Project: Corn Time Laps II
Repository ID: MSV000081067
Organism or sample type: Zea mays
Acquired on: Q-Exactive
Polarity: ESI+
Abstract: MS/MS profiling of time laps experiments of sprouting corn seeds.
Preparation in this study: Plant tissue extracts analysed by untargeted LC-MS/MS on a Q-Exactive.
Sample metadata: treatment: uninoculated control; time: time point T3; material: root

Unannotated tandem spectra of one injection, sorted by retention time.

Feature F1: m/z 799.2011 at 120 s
426.101=100.0 / 185.042=70.1 / 231.047=41.3 / 203.053=15.4 / 396.090=15.2 / 191.055=13.2 / 409.098=3.6 / 218.043=3.2 / 246.037=3.0

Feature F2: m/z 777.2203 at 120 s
194.045=100.0 / 224.055=92.6 / 166.050=81.7 / 196.060=60.0 / 212.055=37.7 / 242.066=20.7 / 181.037=11.8 / 153.054=5.1 / 137.047=4.3 / 123.044=4.3 / 110.060=3.6 / 138.055=3.5 / 447.345=3.1 / 95.049=3.1

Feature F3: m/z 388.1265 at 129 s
166.050=100.0 / 241.002=27.7 / 84.960=22.7 / 222.991=19.5 / 194.045=5.4 / 197.012=4.9 / 224.024=4.1 / 374.154=4.0 / 360.777=3.8 / 302.722=3.5

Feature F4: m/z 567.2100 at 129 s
166.050=100.0 / 194.045=26.2 / 226.071=12.5 / 138.055=3.4

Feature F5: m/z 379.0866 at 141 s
169.047=100.0 / 141.052=57.8 / 97.026=57.0 / 95.010=47.6 / 113.021=47.1 / 96.018=45.5 / 157.047=43.8 / 125.021=38.5 / 127.037=33.2 / 379.086=24.0 / 128.044=23.8 / 139.036=16.6 / 83.010=14.2 / 114.029=13.8 / 216.027=10.8 / 158.055=10.2 / 186.049=10.1 / 156.039=7.5

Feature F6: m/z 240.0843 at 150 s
172.097=100.0 / 87.044=74.9 / 158.081=41.4 / 240.084=22.4

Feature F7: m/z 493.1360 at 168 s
331.081=100.0 / 265.085=12.2 / 251.068=7.8 / 334.362=4.0 / 227.046=3.3 / 89.883=3.1 / 455.701=3.1

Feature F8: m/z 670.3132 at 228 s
325.107=100.0 / 462.191=54.0 / 307.096=41.5 / 351.086=40.0 / 293.080=22.2 / 121.065=14.5 / 265.086=13.0 / 201.054=10.4 / 323.091=5.4 / 292.073=4.9 / 237.092=3.5 / 297.112=3.4 / 279.102=3.0

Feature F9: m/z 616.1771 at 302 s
616.177=100.0 / 557.163=53.3 / 498.151=13.5 / 519.613=1.6 / 400.826=1.6

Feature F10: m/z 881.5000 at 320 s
283.019=100.0 / 286.991=12.7 / 81.070=10.8 / 881.501=10.8 / 95.086=4.7 / 203.053=3.9 / 576.507=3.6 / 599.500=3.4 / 371.192=3.3 / 109.101=3.2 / 799.874=3.1

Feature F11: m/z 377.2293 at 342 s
156.139=100.0 / 100.076=13.6

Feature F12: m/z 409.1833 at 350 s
172.116=100.0 / 116.053=70.3 / 204.088=21.6

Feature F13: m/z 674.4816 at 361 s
239.092=100.0 / 257.101=39.4 / 193.086=22.8 / 221.081=15.6 / 211.096=6.8 / 313.164=6.0 / 335.219=5.2 / 391.283=3.8 / 356.941=3.4 / 475.252=3.3 / 93.071=3.2 / 431.143=3.2

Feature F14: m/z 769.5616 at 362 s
352.176=100.0 / 334.165=82.1 / 288.160=42.8 / 195.003=28.4 / 408.239=26.6 / 242.154=24.4 / 270.150=23.0 / 260.165=20.6 / 316.153=19.7 / 306.169=18.6 / 243.138=13.0 / 261.148=7.7 / 298.143=4.4 / 289.142=4.3 / 215.143=4.1 / 390.226=3.9 / 447.348=3.4 / 279.159=3.3

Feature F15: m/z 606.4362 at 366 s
322.165=100.0 / 276.160=36.8 / 434.290=30.3 / 606.428=28.9 / 304.154=10.4 / 546.412=9.0 / 217.123=8.1 / 258.149=8.0 / 293.735=5.0 / 235.135=4.8 / 241.981=4.5 / 189.126=4.4 / 216.137=4.3 / 83.988=3.5

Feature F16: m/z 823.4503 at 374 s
755.461=100.0 / 325.212=28.6 / 475.218=21.1 / 156.964=8.8 / 453.239=6.9 / 633.631=6.1 / 275.892=5.5 / 332.660=5.4 / 197.157=5.2 / 169.836=5.0 / 84.987=4.7 / 99.050=4.5

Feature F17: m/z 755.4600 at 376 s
755.460=100.0 / 325.211=21.5 / 156.964=20.7 / 475.220=20.3 / 453.236=11.7 / 196.996=3.3 / 124.938=2.8 / 184.073=2.3 / 552.241=1.8 / 271.223=1.7 / 100.134=1.4 / 85.019=1.4

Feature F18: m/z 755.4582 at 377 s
755.460=100.0 / 325.211=28.3 / 475.221=27.0 / 156.964=19.1 / 453.240=12.6 / 196.996=5.8 / 124.938=5.5 / 696.776=1.8 / 715.033=1.7 / 419.195=1.6 / 689.225=1.5 / 326.045=1.4 / 224.959=1.4 / 335.266=1.4

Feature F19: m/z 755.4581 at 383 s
755.460=100.0 / 475.220=24.4 / 325.212=22.9 / 156.964=21.5 / 453.239=10.8 / 124.937=9.2 / 196.995=5.5 / 600.511=2.4 / 139.841=1.4 / 347.757=1.3 / 281.245=1.3 / 107.997=1.2

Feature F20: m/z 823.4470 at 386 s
755.461=100.0 / 350.161=15.0 / 475.218=14.4 / 156.964=13.0 / 332.149=11.9 / 453.238=10.6 / 325.210=10.6 / 286.140=3.7 / 320.953=3.5 / 304.153=3.4 / 224.138=3.1 / 666.905=3.0

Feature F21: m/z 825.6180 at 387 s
352.176=100.0 / 334.165=86.6 / 306.169=30.8 / 288.158=25.1 / 242.154=23.8 / 260.165=19.6 / 270.148=19.1 / 316.155=16.7 / 757.462=7.6 / 261.148=5.4 / 243.138=5.3 / 464.302=4.8 / 298.144=4.5 / 351.269=3.8 / 447.344=3.7 / 404.722=3.6 / 122.887=3.5 / 287.689=3.3

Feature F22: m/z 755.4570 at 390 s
755.460=100.0 / 475.221=26.9 / 325.212=25.4 / 156.964=21.5 / 453.237=10.1 / 196.995=6.6 / 124.938=3.4 / 600.509=2.1 / 128.894=1.7 / 219.778=1.7 / 78.007=1.6

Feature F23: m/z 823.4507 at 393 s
755.460=100.0 / 325.211=16.7 / 475.219=16.2 / 156.964=14.8 / 453.238=12.0 / 305.260=3.4 / 324.922=3.1

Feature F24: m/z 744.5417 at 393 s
744.539=100.0 / 253.107=16.4 / 572.391=15.4 / 308.150=14.6 / 684.519=14.0 / 244.134=8.0 / 460.268=6.7 / 489.317=6.1 / 632.416=4.6 / 364.999=3.9 / 718.622=3.9 / 123.157=3.9 / 451.446=3.8

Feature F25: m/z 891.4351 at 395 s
755.458=100.0 / 156.964=11.3 / 475.222=10.1 / 325.211=9.7 / 771.242=5.9 / 858.497=5.8 / 650.739=4.9 / 184.927=4.9 / 163.911=4.3 / 219.184=4.3 / 88.094=3.9

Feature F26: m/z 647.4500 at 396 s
647.444=100.0 / 535.300=29.0 / 591.353=16.3 / 423.173=10.6 / 479.236=10.1 / 367.110=7.1 / 211.061=5.8 / 587.432=5.6 / 139.958=5.0 / 422.422=4.9 / 112.961=3.9

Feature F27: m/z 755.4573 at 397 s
755.460=100.0 / 475.220=24.5 / 325.212=24.4 / 156.964=19.4 / 453.241=11.0 / 124.938=6.1 / 196.995=6.0 / 419.195=1.7 / 729.024=1.4 / 400.350=1.3 / 184.073=1.2 / 143.885=1.1

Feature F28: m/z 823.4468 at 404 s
755.461=100.0 / 325.212=18.1 / 453.237=15.4 / 475.218=13.0 / 156.964=6.7 / 131.105=3.3 / 585.606=3.2

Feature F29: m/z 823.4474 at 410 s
755.462=100.0 / 475.217=24.0 / 325.211=16.8 / 156.964=12.5 / 453.237=10.9 / 762.177=3.8

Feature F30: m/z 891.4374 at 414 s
755.463=100.0 / 475.219=24.8 / 325.211=10.3 / 156.964=10.2 / 231.820=6.0 / 803.573=5.9 / 78.943=3.8
